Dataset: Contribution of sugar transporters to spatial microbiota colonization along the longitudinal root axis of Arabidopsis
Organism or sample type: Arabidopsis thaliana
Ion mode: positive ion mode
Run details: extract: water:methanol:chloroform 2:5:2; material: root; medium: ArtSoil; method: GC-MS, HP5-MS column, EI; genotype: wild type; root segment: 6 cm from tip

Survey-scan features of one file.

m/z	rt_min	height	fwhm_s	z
171.054	15.86	6.9e3	2	-
230.102	15.86	3.1e3	2	-
156.031	15.86	3.1e3	1	-
215.089	15.86	2.9e3	3	-
74.047	15.87	1.9e4	3	-
73.123	15.87	1.3e4	1	1
202.066	15.87	1.2e4	2	-
257.104	15.87	1.0e4	2	-
158.057	15.87	1.0e4	2	-
131.056	15.87	1.0e4	1	-
186.068	15.87	9.5e3	2	-
132.056	15.87	7.2e3	2	-
213.080	15.87	6.3e3	2	1
170.044	15.87	6.2e3	2	-
142.055	15.87	5.1e3	2	-
115.047	15.87	4.8e3	2	-
116.048	15.87	4.5e3	2	-
185.066	15.87	4.4e3	2	-
101.038	15.87	4.2e3	2	-
188.083	15.87	4.1e3	2	-
143.052	15.87	4.0e3	3	-
259.256	15.87	3.9e3	1	-
216.083	15.87	3.9e3	2	-
184.052	15.87	3.4e3	2	-
172.046	15.87	3.3e3	2	-
174.057	15.87	3.1e3	2	-
89.038	15.87	6.2e3	3	-
84.026	15.87	6.1e3	2	-
128.049	15.87	5.3e3	2	-
203.073	15.87	3.3e3	2	-
114.034	15.87	3.1e3	2	-
241.079	15.87	2.7e3	2	-
145.050	15.87	2.7e3	2	-
207.053	15.87	2.8e3	3	-
437.196	15.88	8.1e3	8	1
191.088	15.88	3.9e3	8	-
383.147	15.89	1.0e4	2	1
133.047	15.89	3.4e3	1	-
307.150	15.90	3.3e3	4	-
290.119	15.90	3.6e3	2	-
363.129	15.90	3.2e3	4	1
320.154	15.91	2.9e3	5	-
308.144	15.92	7.3e3	2	-
437.192	15.92	8.2e3	1	1
146.060	15.92	3.6e3	2	-
309.144	15.92	2.6e3	2	-
243.115	15.93	6.5e3	2	1
257.099	15.93	4.1e3	5	-
437.197	15.94	8.2e3	3	1
338.133	15.94	3.1e3	2	-
323.119	15.94	5.6e3	2	-
324.119	15.94	2.8e3	5	-
466.181	15.96	3.0e3	5	-
261.077	15.97	5.1e3	5	-
277.143	15.97	4.0e3	4	-
351.124	15.97	3.9e3	5	-
263.085	15.97	2.7e3	5	-
77.022	15.97	8.0e3	52	-
307.150	15.97	6.8e3	4	-
207.065	15.97	6.4e3	4	-
103.056	15.97	1.7e4	5	1
322.123	15.97	1.3e4	5	-
262.083	15.97	8.1e3	5	-
233.049	15.98	3.5e3	4	-
319.152	15.98	2.1e4	5	1
205.103	15.98	2.1e4	5	-
129.035	15.98	1.4e4	5	-
117.036	15.98	1.3e4	5	-
206.102	15.98	5.5e3	3	-
306.143	15.98	5.3e3	4	-
129.069	15.98	1.8e4	3	-
149.052	15.98	1.7e4	5	-
189.074	15.98	1.3e4	2	-
331.152	15.98	1.1e4	3	-
131.035	15.98	9.3e3	7	-
133.013	15.98	8.6e3	6	-
157.066	15.98	8.4e3	5	-
305.138	15.98	8.2e3	4	-
133.045	15.98	7.6e3	5	-
229.104	15.98	6.0e3	4	-
249.077	15.98	5.8e3	4	-
345.134	15.98	3.7e3	5	1
159.028	15.98	3.4e3	1	-
291.121	15.98	3.3e3	5	-
190.077	15.98	3.3e3	4	-
271.114	15.99	2.4e4	2	1
243.118	15.99	2.3e4	2	1
191.089	15.99	1.6e4	2	1
221.081	15.99	7.6e3	2	-
143.051	15.99	7.1e3	2	-
332.157	15.99	6.1e3	2	-
231.089	15.99	5.8e3	1	-
203.088	15.99	4.7e3	2	-
245.106	15.99	4.5e3	2	1
163.092	15.99	3.3e3	4	-
155.072	15.99	3.0e3	1	-
69.029	15.99	2.9e3	2	-
333.153	15.99	2.9e3	2	-
230.107	15.99	2.7e3	2	-
355.062	16.03	3.1e3	2	-
